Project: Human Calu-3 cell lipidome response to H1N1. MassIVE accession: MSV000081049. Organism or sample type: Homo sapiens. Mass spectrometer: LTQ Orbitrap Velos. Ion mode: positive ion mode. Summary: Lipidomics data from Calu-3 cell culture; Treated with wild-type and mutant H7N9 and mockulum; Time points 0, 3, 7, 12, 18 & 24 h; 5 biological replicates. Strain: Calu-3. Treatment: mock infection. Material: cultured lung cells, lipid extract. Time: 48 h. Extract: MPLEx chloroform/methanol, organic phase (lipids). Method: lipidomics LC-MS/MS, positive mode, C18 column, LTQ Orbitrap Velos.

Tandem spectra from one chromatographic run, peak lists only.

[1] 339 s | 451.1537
331.2364,4; 387.2333,36; 391.0063,4; 392.9739,4; 394.1278,21; 395.1229,100; 433.1344,39

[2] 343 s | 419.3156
85.0894,13; 127.0654,55; 149.0361,15; 275.0819,100; 293.1616,46; 358.9485,11; 378.7366,7; 384.3012,12; 401.1748,25; 402.1926,9

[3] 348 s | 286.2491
187.1262,9; 210.0965,10; 225.0831,6; 226.2339,12; 241.1575,5; 244.2635,12; 251.2476,5; 258.1822,11; 268.1926,100; 269.1962,43

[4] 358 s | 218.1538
143.0694,22; 147.9850,22; 161.0161,30; 161.9760,40; 170.2013,28; 174.0630,26; 177.0609,83; 190.0934,100; 200.1260,43; 201.0545,24

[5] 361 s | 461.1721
113.0673,100; 273.0182,39; 291.0212,74; 331.1570,50; 389.1699,88; 400.8178,29; 403.0404,29; 419.8095,17; 443.0612,71; 444.1611,23

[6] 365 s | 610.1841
149.0446,17; 221.0839,28; 239.0943,12; 281.0506,14; 285.0092,30; 299.0613,17; 355.0695,100; 400.9838,10; 415.0361,10; 418.9938,5

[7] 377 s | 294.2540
142.1067,4; 154.0782,22; 195.1418,13; 212.1284,4; 224.1172,100; 276.1752,11; 277.1679,12

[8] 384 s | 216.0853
115.9640,62; 142.0040,5; 142.9962,99; 156.8892,6; 160.0227,100; 174.9005,6; 185.8788,7; 192.8732,20; 210.8837,28; 216.0875,23

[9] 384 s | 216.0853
141.9409,7; 157.9792,15; 158.9944,18; 160.0234,100; 172.1626,5; 174.0177,5; 175.0378,10; 184.1032,5; 198.1381,25; 199.0483,37

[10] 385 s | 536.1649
149.0447,71; 167.0553,16; 221.0841,14; 223.0631,10; 281.0508,86; 299.0612,100; 326.9666,10; 344.9765,32; 359.0278,12; 415.0363,17

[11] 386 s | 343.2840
98.9840,18; 105.0336,100; 143.0101,45; 199.0729,17; 227.0347,23; 240.2322,32; 243.0977,55; 275.1042,25; 283.0260,32; 343.2864,23

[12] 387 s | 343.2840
199.0660,9; 231.1616,19; 240.2461,13; 243.1085,100; 283.0383,13; 287.1104,10; 301.8585,12; 307.2889,8; 325.1153,68; 326.1770,11

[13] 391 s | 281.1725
105.0057,11; 171.1041,10; 182.0754,13; 222.9727,18; 235.1759,14; 236.8885,11; 239.2755,16; 245.2377,15; 253.2281,17; 263.1401,100

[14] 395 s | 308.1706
188.0145,4; 233.1103,4; 238.0591,24; 247.0067,100; 290.1627,12; 291.1840,9

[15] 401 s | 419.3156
127.1204,56; 149.0848,15; 275.0888,100; 293.1393,38; 359.0809,9; 361.0541,7; 384.2762,10; 401.1027,26; 402.1566,56; 402.7943,8

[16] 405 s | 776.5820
472.7684,15; 591.6238,100; 647.3624,9; 717.0272,12; 719.8112,10; 726.9867,14; 740.0319,9; 746.7721,10; 755.4612,14; 758.4969,32

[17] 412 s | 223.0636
104.9945,14; 163.0661,6; 167.0855,6; 177.0262,24; 181.1858,5; 181.9966,5; 187.0872,4; 195.1562,6; 205.0898,42; 206.9769,100

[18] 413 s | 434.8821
210.8913,10; 212.9662,3; 320.8921,34; 322.8966,100; 324.8741,42; 378.1580,5; 416.4839,5; 417.3983,5

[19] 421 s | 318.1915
113.1413,9; 208.9841,17; 229.9872,5; 242.1804,6; 261.0235,3; 262.0709,7; 272.1271,8; 300.1176,30; 301.0804,100

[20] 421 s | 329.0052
98.9841,100; 174.9915,10; 176.9889,5; 209.0951,4; 297.0461,3

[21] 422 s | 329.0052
174.9070,10; 176.9248,5; 209.0940,4; 250.9356,49; 252.9448,100; 296.9878,8; 311.2530,14

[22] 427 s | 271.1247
170.9487,11; 187.1143,13; 211.1248,37; 213.0953,15; 230.0608,11; 235.2661,9; 242.1080,9; 243.1943,25; 253.1759,100; 254.2002,17

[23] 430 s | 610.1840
149.0446,50; 221.0839,57; 239.0950,23; 281.0504,36; 285.0090,100; 299.0611,37; 344.9760,14; 355.0695,96; 400.9837,32; 418.9955,17

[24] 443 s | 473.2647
361.2044,15; 410.9823,13; 412.9693,32; 415.2651,27; 429.8509,14; 431.9724,25; 438.1666,20; 454.9635,100; 455.8179,56; 456.5193,36

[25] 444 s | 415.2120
119.0525,100; 126.9740,8; 133.0659,8; 151.1146,4; 247.1275,4; 277.1773,8; 279.1537,6; 295.1040,37; 354.3194,4; 397.2411,15

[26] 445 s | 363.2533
99.0684,26; 148.9777,16; 241.2232,5; 247.0302,100; 265.0312,19; 303.0621,8; 305.0248,4; 335.1409,3; 345.1133,36; 346.2317,8

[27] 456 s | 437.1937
210.9115,12; 303.1030,9; 322.9704,100; 324.8844,98; 326.9233,16; 377.1281,17; 395.2824,9; 401.2164,7; 419.1456,55; 420.2718,21

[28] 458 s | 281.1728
104.9806,4; 135.0600,8; 203.1368,9; 225.0516,5; 239.1189,5; 239.9200,4; 245.1686,14; 253.1783,6; 263.0628,100; 263.9398,5

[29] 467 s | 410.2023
116.9871,29; 219.0830,79; 236.1884,41; 298.3688,22; 352.2203,64; 369.0594,37; 378.2307,28; 391.3811,31; 392.3138,100; 393.1588,83

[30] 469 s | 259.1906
198.8994,29; 203.0615,40; 216.8883,29; 216.9102,32; 217.8844,62; 234.8994,31; 235.8771,24; 235.8971,93; 236.8781,100; 254.8888,52

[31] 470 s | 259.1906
128.9957,19; 147.0287,55; 185.2372,12; 199.0767,17; 201.0166,16; 215.9172,20; 217.9755,29; 227.1827,12; 241.1516,100; 242.2622,33

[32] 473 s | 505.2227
406.2408,12; 429.3033,14; 445.1181,24; 449.1982,49; 464.7233,10; 473.1402,12; 487.1076,67; 488.2461,100; 489.2051,12; 496.5425,23

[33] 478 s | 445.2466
181.1286,14; 299.2229,12; 325.2475,11; 384.4405,11; 385.3915,14; 389.2150,17; 401.0071,17; 427.1837,100; 429.2226,27; 437.0340,13

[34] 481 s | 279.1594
148.9917,30; 151.1737,14; 177.2085,13; 201.1545,13; 205.0513,95; 209.1746,13; 234.9164,34; 243.1219,44; 261.2918,100; 279.1571,78

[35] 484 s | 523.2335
449.2189,13; 459.9439,6; 462.1264,7; 463.0071,10; 465.1866,49; 476.9905,6; 486.9284,5; 504.1640,6; 505.0986,100; 506.0304,29

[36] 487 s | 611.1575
355.0307,17; 355.9988,20; 555.0729,100; 555.7406,3; 594.1622,3

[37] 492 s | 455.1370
227.2041,9; 283.2140,9; 375.2978,33; 395.0761,26; 396.9713,10; 409.4690,9; 410.7671,18; 413.7258,16; 437.2108,100; 438.2421,39

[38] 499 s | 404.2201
243.1565,12; 330.2846,9; 344.1258,14; 348.4015,11; 359.1466,15; 360.0964,14; 369.2065,11; 386.2186,100; 387.1212,26; 388.7160,10

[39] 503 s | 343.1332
105.0225,32; 221.0620,22; 223.0353,100; 325.0548,3

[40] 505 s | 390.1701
202.0194,4; 239.0997,4; 332.0075,5; 333.1135,12; 334.2241,48; 335.0524,100; 345.1451,5; 362.1778,5; 372.1013,60; 373.0309,88

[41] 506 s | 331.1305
83.0707,4; 174.9782,44; 203.1381,3; 210.0957,4; 227.0739,11; 231.0260,34; 253.0287,10; 255.0317,8; 275.0399,100; 313.1955,15

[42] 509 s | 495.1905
369.1397,16; 439.1057,100; 477.1930,5

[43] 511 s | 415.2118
91.1232,6; 119.0191,100; 126.9660,8; 133.0813,7; 277.1320,10; 279.0808,14; 295.0378,37; 354.1467,8; 383.2005,10; 397.0570,36

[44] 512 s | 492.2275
362.2975,4; 416.0418,4; 430.9664,3; 431.9955,9; 432.8722,4; 447.1625,100; 450.6574,9; 474.1496,28; 475.3732,13; 483.9748,3

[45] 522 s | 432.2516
98.9842,28; 208.9530,6; 210.9497,5; 331.1300,100; 387.1925,94

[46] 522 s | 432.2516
318.9533,4; 319.9363,3; 320.8763,25; 321.8527,7; 322.9003,12; 377.0767,7; 387.1259,100; 415.3176,5

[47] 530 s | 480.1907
423.1057,7; 424.2160,8; 461.5511,3; 462.2950,12; 463.1529,100; 463.8069,5

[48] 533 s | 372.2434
205.0728,8; 241.9799,4; 252.0313,11; 260.2055,4; 283.2741,4; 325.1370,100; 354.1544,9; 355.1505,5; 356.0517,14

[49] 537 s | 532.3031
128.1068,38; 146.1173,32; 302.9087,10; 320.9186,11; 345.9268,23; 413.8614,14; 429.8574,8; 472.8755,100; 473.8768,21; 490.8860,36

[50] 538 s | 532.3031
128.0341,13; 146.0091,34; 387.2476,9; 471.8401,27; 472.8661,27; 487.3029,11; 488.7342,9; 490.8492,12; 514.3257,100; 515.3139,68

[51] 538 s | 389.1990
105.0337,3; 175.0154,4; 277.0727,4; 331.1314,3; 332.1339,28; 333.1357,100; 389.1988,25

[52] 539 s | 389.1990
221.1762,8; 222.0640,14; 298.1058,5; 332.1558,29; 333.1100,100; 353.2264,3; 371.1592,10; 372.2570,6

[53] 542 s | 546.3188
160.1231,24; 343.1747,34; 361.3378,20; 429.2821,28; 486.2923,15; 488.3064,67; 501.3080,12; 515.2274,13; 528.3734,86; 529.3237,100

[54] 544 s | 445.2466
337.2354,8; 340.9983,11; 385.1227,10; 389.2793,9; 403.0643,6; 415.1104,10; 427.1597,38; 428.3183,13; 429.0927,100; 436.8871,15

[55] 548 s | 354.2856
102.9962,100; 175.0248,88; 336.2516,8; 337.1679,56

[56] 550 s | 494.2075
433.9638,4; 436.1399,3; 449.3300,11; 458.0439,3; 476.1685,17; 477.2047,100

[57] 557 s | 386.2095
105.0957,6; 247.1200,13; 323.2913,3; 330.3000,10; 338.3382,7; 339.2322,5; 340.3050,5; 341.2625,5; 367.7736,7; 369.2156,100

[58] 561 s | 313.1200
83.0468,29; 175.0175,23; 193.1060,11; 205.0089,14; 226.9681,6; 239.0392,5; 253.1384,4; 257.0655,100; 267.1585,4; 295.2493,8

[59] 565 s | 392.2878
148.9949,51; 149.9932,20; 167.0389,13; 261.1065,14; 262.0032,14; 279.1659,41; 280.1591,77; 336.9699,100; 374.1953,56; 375.1889,13

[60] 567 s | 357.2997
221.1109,32; 235.1684,20; 243.2397,19; 245.1543,41; 247.1747,25; 261.2242,32; 275.2514,35; 311.1388,17; 339.1801,100; 357.3031,83

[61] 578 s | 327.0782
105.0132,46; 174.9558,11; 205.0461,11; 207.0438,30; 223.0328,100; 235.2318,9; 250.9196,95; 253.2327,24; 267.0679,9; 309.1281,53

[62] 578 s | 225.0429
105.0335,100; 109.1013,3; 123.1166,4; 147.0440,7; 166.9569,7; 179.1786,4; 197.0958,13; 207.1743,6; 209.0282,15; 211.0072,8

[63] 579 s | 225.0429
105.0337,42; 123.0902,11; 143.0777,7; 164.9995,8; 179.1914,12; 189.0921,13; 193.0292,7; 197.0927,14; 207.2228,80; 209.0057,100

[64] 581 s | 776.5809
184.0282,19; 535.4973,13; 591.8494,100; 689.9343,14; 716.6317,32; 732.8506,25; 751.1204,14; 754.9027,15; 758.4825,30; 759.5858,56

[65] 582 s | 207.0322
109.0984,5; 123.1134,8; 129.0165,100; 137.1417,8; 161.2092,6; 165.0911,6; 179.0477,8; 189.0561,23; 192.9576,13; 203.2190,7

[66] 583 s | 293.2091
177.0160,6; 233.1123,16; 235.2148,8; 237.1026,27; 247.0896,21; 251.2688,8; 261.0287,10; 265.0877,32; 275.1046,100; 275.9061,15

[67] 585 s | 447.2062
141.0581,3; 289.1649,4; 297.1353,3; 335.1411,4; 353.1561,62; 391.1002,100

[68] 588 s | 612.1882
149.0444,22; 221.0831,29; 285.0088,26; 355.0692,67; 356.0700,42; 357.0671,100; 402.9859,16; 407.0064,16; 539.0973,24; 595.1614,24

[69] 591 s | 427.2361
128.9930,13; 269.1043,100; 287.1613,21; 409.3992,4; 418.8736,5

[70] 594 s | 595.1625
117.0100,100; 147.0203,3; 147.1165,7; 393.0857,7; 407.0054,52; 509.0871,8; 539.0977,6; 565.1511,9; 595.1610,80

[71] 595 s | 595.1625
403.2067,3; 407.0410,8; 534.8635,4; 539.1145,100; 565.1595,23; 577.3296,6; 578.1663,6

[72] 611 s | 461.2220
353.1675,92; 354.2604,9; 405.1346,100; 406.2259,5; 443.1202,7

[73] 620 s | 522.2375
184.0021,4; 337.2949,30; 449.0957,100; 466.2219,13; 503.5176,8; 504.2677,27; 505.2290,67

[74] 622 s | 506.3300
262.2433,25; 327.1068,17; 404.0283,24; 408.3052,35; 419.2932,27; 451.1940,23; 475.8573,22; 488.1993,82; 489.3806,100; 490.0572,20

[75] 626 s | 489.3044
319.1085,8; 320.1121,22; 321.1154,18; 375.1705,11; 376.1748,65; 377.1775,100; 432.2379,4; 433.2401,13

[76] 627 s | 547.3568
149.0357,37; 165.0310,97; 177.0308,100; 215.0843,24; 295.0918,23; 371.1985,32; 375.1711,56; 431.2337,51; 507.8818,19; 515.1939,32

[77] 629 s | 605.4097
265.2395,50; 267.2975,14; 545.2527,28; 546.2249,32; 547.3782,100; 549.1764,44; 562.2660,30; 587.0738,24; 588.3162,17; 596.9059,12

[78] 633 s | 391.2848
167.1446,8; 201.2460,7; 240.1098,21; 251.0504,23; 292.2114,13; 321.0377,21; 336.1053,22; 343.8722,21; 350.8846,12; 373.2112,100

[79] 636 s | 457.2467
195.1570,33; 229.2235,42; 273.0621,16; 299.3369,13; 341.9174,10; 343.0301,25; 371.1784,31; 372.2590,13; 415.2710,15; 439.4527,100

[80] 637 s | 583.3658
97.0761,41; 219.1809,6; 262.0973,6; 362.2339,6; 482.1786,8; 525.2457,34; 543.2537,100; 549.3156,6; 561.2714,19; 566.9016,6

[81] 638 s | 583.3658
482.3005,11; 509.1958,6; 525.3369,100; 526.2473,9; 527.2048,17; 539.8767,7; 551.1997,11; 565.4146,28; 566.2055,14; 574.9238,10

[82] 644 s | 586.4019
487.3787,31; 525.5044,20; 526.2388,100; 527.2688,21; 530.1264,9; 531.1053,13; 545.1660,54; 563.2693,10; 568.2334,15; 569.3275,44

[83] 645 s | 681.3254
194.9637,93; 607.0773,49; 623.6218,43; 635.5422,37; 639.3817,34; 640.1755,49; 658.1201,35; 661.1495,79; 663.3234,70; 664.1182,100

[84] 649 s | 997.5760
375.1562,5; 509.2777,56; 510.2815,100; 511.2838,48; 959.5033,4

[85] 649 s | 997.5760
509.4415,37; 510.3482,100; 511.2643,67; 912.1024,8; 937.1503,8; 940.5641,35; 941.6915,33; 942.6006,7; 977.7325,9; 987.7760,9

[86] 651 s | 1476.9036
875.5380,38; 989.9384,30; 1418.5791,23; 1432.2437,25; 1433.1240,46; 1441.0958,51; 1451.2648,34; 1458.8883,100; 1459.5072,27; 1465.8533,22

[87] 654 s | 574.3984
431.3000,21; 472.1955,6; 487.3410,100; 488.1497,8; 518.2405,15; 530.4348,6; 533.0817,6; 556.2071,23; 557.1441,53; 565.4264,9

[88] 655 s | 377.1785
263.0465,16; 264.0499,59; 265.0522,79; 320.1123,33; 321.1151,100; 377.1783,30

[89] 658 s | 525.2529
147.1169,3; 227.0460,1; 239.0467,4; 337.0235,24; 413.0546,22; 431.2217,2; 469.1173,44; 525.2509,100

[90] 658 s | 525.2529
469.0902,100; 470.0218,13; 504.2929,3

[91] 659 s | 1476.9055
993.1244,60; 1152.3892,42; 1246.4834,56; 1248.4470,60; 1419.1792,51; 1456.4879,63; 1457.4017,100; 1460.9135,98; 1465.5088,48; 1468.9425,43

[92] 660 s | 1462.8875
858.1825,25; 891.2450,20; 1210.0734,25; 1347.3630,31; 1403.2487,34; 1409.5977,22; 1419.4517,23; 1422.4377,35; 1426.6898,50; 1444.7153,100

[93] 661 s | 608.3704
528.3623,23; 548.2428,100; 549.2073,60; 550.3469,46; 551.2563,32; 552.2380,40; 553.2259,82; 566.1824,12; 591.4321,45; 593.3721,12

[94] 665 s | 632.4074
238.9226,7; 485.3595,6; 508.2741,6; 543.3007,18; 560.4576,10; 572.2109,77; 573.3419,6; 576.2725,14; 614.3228,100; 615.2799,20

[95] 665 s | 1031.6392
503.1642,3; 529.1846,3; 563.2203,5; 863.3144,11; 919.3782,35; 920.3787,16; 975.4417,100; 976.4429,41

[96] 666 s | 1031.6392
918.5509,6; 919.4573,10; 957.4248,3; 971.4741,3; 974.5305,42; 975.4813,100; 976.5500,47; 1012.6869,4; 1013.5300,8; 1014.5708,4

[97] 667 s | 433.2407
98.9843,100; 208.9532,13; 210.9500,18; 244.9972,4; 320.1133,6; 321.1151,8; 376.1753,7; 377.0899,4; 377.1783,24

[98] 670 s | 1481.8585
939.6310,8; 995.6316,100; 1248.4214,38; 1347.3428,13; 1361.4945,10; 1396.8335,7; 1407.3759,9; 1421.4661,10; 1425.7179,14; 1463.5845,7

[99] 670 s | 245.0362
181.9548,100; 203.0381,9

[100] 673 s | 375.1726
263.0465,45; 319.1090,100; 375.1716,56
